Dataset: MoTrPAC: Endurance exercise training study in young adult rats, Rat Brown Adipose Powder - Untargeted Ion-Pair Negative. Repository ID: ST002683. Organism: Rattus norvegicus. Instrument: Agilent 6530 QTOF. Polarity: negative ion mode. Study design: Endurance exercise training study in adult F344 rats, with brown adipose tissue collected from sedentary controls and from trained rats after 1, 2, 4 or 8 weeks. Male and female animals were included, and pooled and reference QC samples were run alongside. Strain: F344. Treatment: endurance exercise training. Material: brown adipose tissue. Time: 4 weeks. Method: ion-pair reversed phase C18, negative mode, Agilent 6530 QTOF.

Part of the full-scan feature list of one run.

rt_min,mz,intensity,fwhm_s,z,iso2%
2.39,460.236,2.3e3,4,-,-
2.39,312.070,2.3e3,21,-,-
2.39,723.225,2.3e3,7,-,-
2.39,847.283,2.3e3,6,-,-
2.39,907.425,2.2e3,4,-,-
2.41,377.123,1.2e4,8,1,34
2.41,448.195,1.1e4,7,1,47
2.41,459.126,1.0e4,9,1,43
2.41,306.052,9.2e3,14,-,-
2.41,561.171,8.2e3,8,1,49
2.41,417.067,7.8e3,12,1,-
2.41,110.025,6.8e3,13,-,-
2.41,683.276,6.8e3,7,1,41
2.41,612.203,6.6e3,9,1,51
2.41,536.219,6.4e3,8,-,-
2.41,588.113,6.0e3,8,1,43
2.41,371.188,5.8e3,9,-,-
2.41,430.077,5.7e3,13,1,46
2.41,215.065,5.7e3,9,-,-
2.41,524.265,5.2e3,8,-,-
2.41,714.246,4.5e3,7,1,58
2.41,368.077,4.3e3,14,-,-
2.41,277.084,4.2e3,9,-,-
2.41,765.279,4.1e3,8,-,-
2.41,558.163,3.9e3,8,-,-
2.41,456.213,3.7e3,5,-,-
2.41,465.145,3.7e3,11,-,-
2.41,747.308,3.6e3,8,-,-
2.41,567.191,3.6e3,8,-,-
2.41,517.140,3.5e3,10,-,-
2.41,547.150,3.4e3,10,-,-
2.41,818.380,3.3e3,6,-,-
2.41,759.260,2.9e3,7,-,-
2.41,748.324,2.9e3,4,-,-
2.41,625.132,2.6e3,12,-,-
2.41,670.217,2.5e3,9,-,-
2.41,841.262,2.3e3,6,-,-
2.41,385.141,2.3e3,6,-,-
2.41,279.039,2.2e3,13,-,-
2.43,388.053,8.3e3,15,-,-
2.43,423.083,7.0e3,9,-,-
2.43,478.142,6.1e3,12,1,-
2.43,600.249,5.9e3,9,-,-
2.43,111.021,5.7e3,13,-,-
2.43,623.134,5.1e3,13,-,-
2.43,402.159,4.8e3,11,-,-
2.43,535.111,4.1e3,6,-,-
2.43,308.047,3.4e3,11,-,-
2.43,131.945,3.2e3,14,-,-
2.43,134.048,3.1e3,9,-,-
2.43,555.235,3.1e3,7,-,-
2.43,701.095,3.1e3,8,-,-
2.43,770.190,2.7e3,10,1,54
2.43,303.044,2.3e3,8,-,-
2.43,523.059,2.3e3,8,-,-
2.43,538.217,2.2e3,7,-,-
2.44,100.934,7.2e3,15,-,-
2.44,376.099,5.9e3,26,-,-
2.44,529.176,5.7e3,12,-,-
2.44,472.125,5.3e3,11,-,-
2.44,625.202,4.4e3,10,-,-
2.44,605.159,4.4e3,14,-,-
2.44,446.066,3.9e3,24,-,-
2.44,499.068,3.9e3,14,-,-
2.44,617.112,3.9e3,14,-,-
2.44,517.040,3.1e3,11,-,-
2.44,390.052,3.0e3,16,-,-
2.44,599.143,3.0e3,13,1,-
2.44,687.163,2.5e3,13,-,-
2.44,345.991,2.5e3,17,-,-
2.44,524.158,2.5e3,10,-,-
2.44,611.176,2.4e3,11,-,-
2.46,487.132,1.2e4,12,1,-
2.46,452.083,9.0e3,25,-,-
2.46,115.921,5.8e3,15,-,-
2.46,464.038,4.0e3,23,1,-
2.46,512.081,3.6e3,12,-,-
2.46,494.106,3.5e3,11,-,-
2.46,699.115,3.1e3,19,-,-
2.46,416.020,2.6e3,12,-,-
2.46,548.036,2.5e3,19,-,-
2.46,554.057,2.4e3,19,-,-
2.46,647.173,2.2e3,10,-,-
2.48,441.007,6.9e3,8,1,36
2.48,534.084,6.1e3,10,-,-
2.48,552.060,5.1e3,18,-,-
2.48,628.043,4.3e3,19,-,-
2.48,554.129,4.2e3,12,1,-
2.48,458.103,4.0e3,19,-,-
2.48,576.105,3.4e3,6,-,-
2.48,472.053,3.2e3,16,-,-
2.48,143.992,3.2e3,15,-,-
2.48,616.088,3.0e3,19,-,-
2.48,634.057,2.8e3,4,-,-
2.48,572.099,2.7e3,15,-,-
2.48,506.026,2.7e3,9,-,-
2.48,488.051,2.7e3,8,-,-
2.48,536.058,2.7e3,13,-,-
2.48,61.989,2.6e3,18,-,-
2.48,560.145,2.4e3,5,-,-
2.49,362.000,4.0e3,14,-,-
2.49,382.982,3.5e3,10,-,-
2.49,523.010,3.3e3,8,-,-
2.49,610.066,3.0e3,6,-,-
2.49,570.054,2.7e3,7,-,-
2.49,710.044,2.7e3,6,-,-
2.49,347.048,2.5e3,16,-,-
2.49,588.026,2.4e3,10,-,-
2.49,588.064,2.3e3,7,-,-
2.49,341.034,2.3e3,5,-,-
2.49,692.065,2.3e3,5,-,-
2.49,429.049,2.3e3,6,-,-
2.51,401.052,6.7e3,8,-,-
2.51,423.032,5.1e3,8,-,-
2.51,407.068,3.6e3,8,-,-
2.51,505.034,3.5e3,8,-,-
2.51,483.055,2.9e3,7,-,-
2.51,494.070,2.4e3,12,-,-
2.53,158.939,6.7e3,26,-,-
2.53,558.964,3.5e3,4,-,-
2.53,267.935,2.6e3,15,-,-
2.53,540.968,2.5e3,5,-,-
2.54,720.975,3.3e3,15,-,-
2.54,658.942,2.8e3,14,-,-
2.56,456.995,6.9e3,15,1,-
2.56,392.965,6.5e3,19,1,-
2.56,538.996,5.4e3,17,-,-
2.56,482.982,4.3e3,17,-,-
2.56,545.014,3.8e3,14,-,-
2.56,552.883,3.0e3,5,-,-
2.56,223.020,2.6e3,17,-,-
2.58,463.012,9.7e3,16,-,-
2.58,398.982,9.3e3,17,1,41
2.58,316.979,7.1e3,20,-,-
2.58,638.973,4.8e3,13,1,50
2.58,416.979,4.4e3,16,-,-
2.58,305.023,3.8e3,12,-,-
2.58,580.985,3.8e3,13,-,-
2.58,562.986,3.7e3,14,-,-
2.58,714.957,3.0e3,13,1,-
2.58,387.026,2.9e3,14,-,-
2.59,374.993,8.8e3,16,-,-
2.59,232.870,5.6e3,16,-,-
2.59,574.951,4.2e3,12,1,-
2.59,621.002,4.2e3,11,-,-
2.59,505.001,3.9e3,13,-,-
2.59,576.940,3.4e3,14,-,-
2.59,492.946,3.3e3,9,-,-
2.59,217.854,3.2e3,26,-,-
2.59,410.939,2.9e3,14,-,-
2.59,616.927,2.8e3,14,-,-
2.59,656.948,2.6e3,15,-,-
2.59,450.918,2.5e3,9,-,-
2.59,429.950,2.4e3,16,-,-
2.59,734.920,2.4e3,8,-,-
2.59,511.951,2.3e3,16,-,-
2.59,334.977,2.2e3,19,-,-
2.61,556.971,8.9e3,15,1,42
2.61,474.968,8.4e3,16,1,46
2.61,434.950,4.3e3,18,-,-
2.61,592.937,3.1e3,15,1,61
2.61,394.962,2.9e3,17,-,-
2.61,396.876,2.8e3,16,-,-
2.61,614.925,2.7e3,16,-,-
2.61,368.924,2.7e3,26,-,-
2.61,632.955,2.4e3,14,1,-
2.61,554.874,2.4e3,14,-,-
2.61,314.873,2.4e3,13,-,-
2.61,478.984,2.3e3,10,-,-
2.63,480.985,8.7e3,14,-,-
2.63,498.982,5.0e3,16,-,-
2.63,510.935,3.4e3,17,-,-
2.63,534.922,3.2e3,13,-,-
2.63,378.904,3.1e3,13,-,-
2.63,436.949,2.6e3,17,-,-
2.63,529.923,2.5e3,14,-,-
2.64,381.009,1.3e4,19,-,-
2.64,236.972,6.7e3,22,-,-
2.64,516.955,5.1e3,17,1,57
2.64,340.995,3.8e3,16,-,-
2.64,296.900,3.6e3,15,-,-
2.64,552.887,2.9e3,13,-,-
2.64,550.891,2.5e3,18,-,-
2.66,422.998,5.6e3,15,-,-
2.66,598.957,3.7e3,16,-,-
2.66,532.925,2.9e3,17,-,-
2.66,435.964,2.5e3,18,-,-
2.66,494.935,2.4e3,17,-,-
2.73,492.943,2.4e3,16,-,-
2.74,210.921,2.3e3,6,-,-
2.98,129.061,5.5e3,13,-,-
2.99,305.023,4.1e3,13,1,38
2.99,287.050,2.8e3,10,-,-
3.01,327.005,2.7e3,11,-,-
3.11,387.117,4.6e3,8,1,-
3.13,276.941,3.3e3,23,-,-
3.14,358.943,2.3e3,10,-,-
3.16,394.961,2.5e3,37,-,-
3.21,216.854,1.2e4,25,-,-
3.21,416.979,3.7e3,35,-,-
3.21,576.938,2.9e3,33,-,-
3.23,434.951,4.0e3,33,-,-
3.23,534.920,2.6e3,32,-,-
3.23,440.963,2.5e3,17,-,-
3.23,118.927,2.3e3,13,-,-
3.23,510.935,2.2e3,34,-,-
3.24,429.950,2.9e3,34,-,-
3.26,516.955,4.7e3,32,-,-
3.26,574.950,3.0e3,32,-,-
3.26,494.934,2.3e3,33,-,-
3.29,598.957,2.6e3,34,-,-
3.31,422.998,4.9e3,30,-,-
3.33,435.964,2.3e3,28,-,-
3.34,505.000,2.9e3,34,-,-
3.34,580.986,2.3e3,27,-,-
3.34,492.945,2.2e3,21,-,-
3.36,440.968,2.6e3,28,-,-
3.37,318.975,2.5e3,72,-,-
3.37,518.951,2.4e3,33,-,-
3.39,498.983,3.9e3,34,-,-
3.41,476.963,2.7e3,33,-,-
3.42,529.924,2.7e3,36,-,-
3.47,340.994,4.1e3,34,-,-
3.47,365.919,3.2e3,30,-,-
3.54,189.958,2.6e3,15,-,-
3.54,447.921,2.5e3,32,-,-
3.56,249.979,3.5e3,29,-,-
3.56,334.977,2.5e3,31,-,-
3.57,267.935,3.5e3,23,-,-
3.57,511.952,2.2e3,32,-,-
3.59,633.125,4.8e3,7,1,-
3.59,482.980,2.9e3,9,-,-
3.61,557.136,7.8e3,7,1,-
3.61,431.080,4.6e3,7,-,-
3.61,591.074,4.5e3,6,-,-
3.61,465.017,4.0e3,8,1,-
3.61,525.038,3.6e3,8,1,37
3.61,588.065,3.4e3,7,-,-
3.61,114.935,2.8e3,12,-,-
3.61,715.127,2.3e3,6,-,-
3.62,443.036,1.2e4,7,1,36
3.62,507.066,5.6e3,7,1,-
3.62,383.015,4.9e3,7,1,107
3.62,406.992,4.7e3,8,-,-
3.62,547.019,3.3e3,5,1,-
3.62,589.069,3.1e3,7,-,-
3.62,847.201,3.1e3,5,-,-
3.62,639.139,2.8e3,6,-,-
3.62,825.217,2.7e3,6,1,-
3.62,475.993,2.4e3,8,-,-
3.64,291.989,5.2e3,31,-,-
3.64,440.028,4.4e3,9,1,-
3.64,135.031,2.9e3,7,-,-
3.66,117.929,7.3e3,8,-,-
3.66,118.927,3.1e3,13,-,-
3.66,124.008,2.9e3,12,-,-
3.67,436.109,1.0e4,6,1,-
3.67,452.074,2.4e3,4,-,-
3.67,636.075,2.4e3,7,-,-
3.69,147.050,5.9e3,12,-,-
3.69,168.028,3.5e3,12,-,-
3.69,368.001,3.2e3,19,-,-
3.69,522.063,2.7e3,11,1,-
3.69,617.099,2.3e3,11,1,-
3.71,415.130,3.5e3,12,1,-
3.71,151.062,2.3e3,7,-,-
3.72,349.019,8.4e3,10,1,42
3.74,132.924,7.1e3,7,-,-
3.74,353.028,4.7e3,13,1,-
3.74,227.961,4.2e3,6,-,-
3.76,215.961,8.6e3,6,1,-
3.76,346.011,7.1e3,10,1,-
3.76,115.921,5.9e3,7,-,-
3.76,201.981,5.3e3,7,1,-
3.76,100.933,2.8e3,8,-,-
3.77,366.999,1.0e4,19,-,-
3.77,500.081,2.3e3,9,-,-
3.79,102.056,6.8e3,12,1,-
3.79,515.046,4.8e3,10,-,-
3.79,516.047,3.3e3,10,1,-
3.81,371.001,4.0e3,12,-,-
3.81,537.027,2.5e3,6,-,-
3.82,337.063,5.9e3,12,-,-
3.82,128.035,4.1e3,12,-,-
3.82,639.080,2.5e3,6,-,-
3.84,436.108,1.2e4,6,-,-
3.84,467.037,4.4e3,6,1,-
3.84,452.073,2.8e3,6,-,-
3.84,470.046,2.7e3,6,-,-
3.86,99.926,6.6e3,29,-,-
3.86,117.929,6.6e3,8,-,-
3.86,440.028,5.2e3,9,-,-
3.86,303.049,3.4e3,6,-,-
3.86,118.927,2.7e3,30,-,-
3.86,588.065,2.5e3,6,-,-
3.87,349.076,9.4e3,6,1,-
3.87,443.035,8.3e3,7,1,41
3.87,385.009,6.2e3,7,1,-
3.87,383.014,4.9e3,7,-,-
3.87,406.990,4.2e3,7,-,-
3.87,557.136,4.2e3,6,1,-
3.87,507.066,3.3e3,7,-,-
3.87,591.075,2.5e3,6,-,-
3.87,135.031,2.5e3,7,-,-
3.89,425.063,7.6e3,7,1,-
3.89,465.017,3.1e3,8,-,-
3.89,114.935,2.9e3,8,-,-
3.89,525.037,2.7e3,6,-,-
3.89,482.980,2.6e3,11,-,-
3.89,547.020,2.3e3,8,-,-
3.89,633.125,2.3e3,4,-,-
3.92,134.895,2.3e3,15,-,-
3.94,598.957,2.8e3,23,1,48
3.94,504.999,2.4e3,23,-,-
4.01,381.010,5.7e3,24,-,-
4.01,474.968,5.4e3,22,-,-
4.01,498.982,4.3e3,22,-,-
4.01,556.971,3.9e3,23,1,-
4.01,476.968,3.1e3,25,-,-
4.01,394.963,2.5e3,14,-,-
4.02,316.979,4.8e3,27,-,-
4.02,422.996,3.5e3,24,-,-
4.02,447.921,3.4e3,25,1,-
4.02,456.996,3.1e3,25,-,-
4.02,492.940,2.4e3,19,-,-
4.02,534.924,2.3e3,23,-,-
4.04,398.982,6.5e3,26,-,-
4.04,267.936,5.9e3,26,-,-
4.04,392.965,5.0e3,24,-,-
4.04,416.979,4.0e3,21,-,-
4.04,434.951,3.4e3,24,-,-
4.04,492.948,2.2e3,22,-,-
4.06,216.854,4.9e3,28,-,-
4.06,480.985,4.2e3,25,-,-
4.09,244.014,4.0e3,6,-,-
4.09,315.081,2.5e3,5,-,-
4.11,130.945,5.7e3,27,-,-
4.11,146.046,2.3e3,5,-,-
4.14,435.965,3.9e3,21,-,-
4.16,141.017,8.0e3,26,-,-
4.16,431.943,2.4e3,22,-,-
4.17,463.012,3.9e3,23,1,-
4.17,574.947,2.9e3,24,1,109
4.17,558.966,2.2e3,21,-,-
4.19,299.006,8.3e3,24,1,-
4.19,236.972,5.2e3,27,-,-
4.19,529.925,4.2e3,23,-,-
4.19,532.925,2.5e3,19,-,-
4.19,59.015,2.4e3,27,-,-
4.19,494.938,2.4e3,26,-,-
4.19,353.963,2.3e3,25,-,-
4.19,455.995,2.3e3,24,-,-
4.21,158.939,1.3e4,24,-,-
4.21,374.993,5.2e3,25,-,-
4.21,429.950,4.0e3,23,-,-
4.21,516.955,3.9e3,25,-,-
4.21,511.953,3.4e3,24,-,-
4.21,340.994,3.3e3,23,-,-
4.21,394.960,2.6e3,25,-,-
4.21,510.936,2.2e3,5,-,-
4.24,124.008,2.7e3,17,-,-
4.26,282.085,2.8e3,12,-,-
4.26,199.851,2.4e3,26,-,-
4.29,132.030,1.0e4,6,-,-
4.31,287.050,9.7e3,5,-,-
4.31,317.980,6.0e3,6,-,-
4.31,231.956,5.8e3,6,-,-
4.31,436.054,4.6e3,5,-,-
4.31,229.998,4.4e3,11,-,-
4.31,320.987,3.2e3,5,-,-
4.31,442.069,2.6e3,5,-,-
4.31,472.998,2.4e3,6,-,-
4.31,386.988,2.4e3,11,-,-
4.34,303.014,4.5e3,8,1,-
4.34,244.963,2.5e3,7,-,-
4.34,200.973,2.3e3,6,-,-
4.37,266.947,1.3e4,7,-,-
4.39,335.049,9.4e3,6,1,-
4.41,197.032,1.1e4,10,1,-
4.41,373.025,2.6e3,6,-,-
4.41,364.966,2.5e3,8,-,-
4.42,165.006,9.4e3,11,-,-
4.42,342.984,3.0e3,8,-,-
4.42,300.952,2.6e3,10,-,-
4.42,166.012,2.3e3,9,-,-
4.46,380.959,2.5e3,9,-,-
4.47,474.968,4.4e3,18,1,-
4.51,365.136,3.9e3,8,-,-
4.52,340.999,3.0e3,20,-,-
4.54,398.982,5.1e3,19,-,-
4.54,574.953,2.3e3,10,-,-
4.56,556.971,3.9e3,15,-,-
4.56,368.924,2.9e3,13,-,-
4.56,463.012,2.6e3,29,-,-
4.57,316.979,5.1e3,62,-,-
4.57,381.009,4.9e3,18,-,-
4.57,516.955,3.7e3,13,1,50
4.57,511.952,3.5e3,17,-,-
4.57,434.952,3.5e3,14,-,-
4.57,435.965,3.3e3,67,-,-
